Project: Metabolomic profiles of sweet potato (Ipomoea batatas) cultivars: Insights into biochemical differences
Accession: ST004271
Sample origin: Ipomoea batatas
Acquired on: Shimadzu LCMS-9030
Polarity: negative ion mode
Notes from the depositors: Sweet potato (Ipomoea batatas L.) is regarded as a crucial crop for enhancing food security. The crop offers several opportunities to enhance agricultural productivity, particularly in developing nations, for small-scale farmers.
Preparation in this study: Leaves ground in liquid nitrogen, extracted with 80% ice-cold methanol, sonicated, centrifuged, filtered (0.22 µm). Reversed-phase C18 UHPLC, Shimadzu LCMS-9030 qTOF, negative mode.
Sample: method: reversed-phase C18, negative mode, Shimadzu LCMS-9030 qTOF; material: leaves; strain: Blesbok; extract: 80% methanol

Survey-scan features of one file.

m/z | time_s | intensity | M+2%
446.3889 | 456 | 1.1e3 | -
555.5063 | 456 | 1.1e3 | -
401.1375 | 456 | 9.4e2 | -
481.7314 | 456 | 1.2e3 | -
130.9438 | 456 | 1.8e3 | -
481.1786 | 456 | 1.4e3 | -
482.4123 | 456 | 1.4e3 | -
555.5644 | 456 | 1.1e3 | -
809.5002 | 456 | 9.2e2 | -
556.1985 | 456 | 9.0e2 | -
481.4733 | 456 | 1.5e3 | -
445.3367 | 456 | 1.3e3 | -
482.4872 | 456 | 9.1e2 | -
555.8276 | 456 | 8.7e2 | -
481.9844 | 456 | 8.5e2 | -
643.4005 | 457 | 2.8e3 | -
446.3493 | 457 | 2.6e3 | -
616.3808 | 457 | 1.2e3 | -
555.7824 | 457 | 8.6e2 | -
427.1643 | 457 | 3.2e3 | 45
607.2574 | 457 | 1.7e3 | -
661.3980 | 457 | 1.3e3 | -
481.8244 | 457 | 1.3e3 | -
445.4396 | 457 | 1.1e3 | -
481.1219 | 457 | 1.0e3 | -
481.5861 | 457 | 9.2e2 | -
279.2332 | 457 | 2.7e3 | -
481.7592 | 457 | 1.3e3 | -
353.1427 | 457 | 1.0e3 | -
117.9281 | 457 | 9.4e2 | -
445.8617 | 457 | 8.3e2 | -
408.1614 | 457 | 1.9e3 | -
964.5277 | 457 | 1.1e3 | -
555.9897 | 457 | 1.0e3 | -
466.1674 | 457 | 1.3e3 | -
481.8501 | 457 | 1.2e3 | -
481.2116 | 457 | 1.1e3 | -
482.8872 | 457 | 1.0e3 | -
559.2955 | 457 | 9.7e2 | -
483.4007 | 457 | 9.1e2 | -
327.1830 | 458 | 1.5e3 | -
482.8560 | 458 | 1.0e3 | -
482.1482 | 458 | 1.1e3 | -
277.1470 | 458 | 1.1e3 | -
555.5525 | 458 | 1.0e3 | -
481.9654 | 458 | 8.9e2 | -
555.1769 | 458 | 3.1e3 | -
985.5063 | 458 | 1.6e3 | -
445.7036 | 458 | 1.1e3 | -
482.0379 | 458 | 9.8e2 | -
617.2333 | 458 | 2.4e3 | -
481.6627 | 458 | 1.2e3 | -
555.4829 | 458 | 1.0e3 | -
555.8566 | 458 | 1.0e3 | -
652.2512 | 458 | 9.7e2 | -
482.4142 | 458 | 1.8e3 | -
481.1872 | 458 | 1.5e3 | -
482.0030 | 458 | 1.4e3 | -
482.8279 | 458 | 1.2e3 | -
481.8394 | 458 | 1.2e3 | -
539.2163 | 458 | 9.5e2 | -
556.4339 | 459 | 1.4e3 | -
481.7898 | 459 | 1.3e3 | -
685.2211 | 459 | 1.0e3 | -
393.1724 | 459 | 9.4e2 | -
482.0877 | 459 | 9.2e2 | -
481.4892 | 459 | 2.3e3 | -
963.5247 | 459 | 2.3e3 | -
556.4168 | 459 | 1.9e3 | -
651.2478 | 459 | 1.6e3 | -
481.5439 | 459 | 1.4e3 | -
482.3551 | 459 | 1.0e3 | -
482.7768 | 459 | 1.2e3 | -
482.7055 | 459 | 9.7e2 | -
481.1990 | 460 | 1.6e3 | -
635.1924 | 460 | 1.2e3 | -
445.5985 | 460 | 1.0e3 | -
481.6417 | 460 | 9.7e2 | -
555.1557 | 460 | 3.1e3 | -
446.3724 | 460 | 1.1e3 | -
445.3435 | 460 | 1.2e3 | -
473.3076 | 460 | 1.0e3 | -
446.3441 | 460 | 1.0e3 | -
483.8086 | 460 | 1.1e3 | -
482.4274 | 461 | 1.1e3 | -
482.5652 | 461 | 1.1e3 | -
483.1957 | 461 | 1.0e3 | -
482.4133 | 461 | 2.4e3 | -
483.7287 | 461 | 1.1e3 | -
483.7840 | 461 | 9.3e2 | -
255.1751 | 461 | 1.1e3 | -
484.1467 | 461 | 9.3e2 | -
482.3825 | 462 | 3.0e3 | -
453.2823 | 462 | 1.8e3 | -
556.4171 | 462 | 1.4e3 | -
555.2010 | 462 | 1.2e3 | -
482.7229 | 462 | 1.7e3 | -
481.7273 | 462 | 1.6e3 | -
482.1400 | 462 | 1.1e3 | -
483.8835 | 462 | 1.1e3 | -
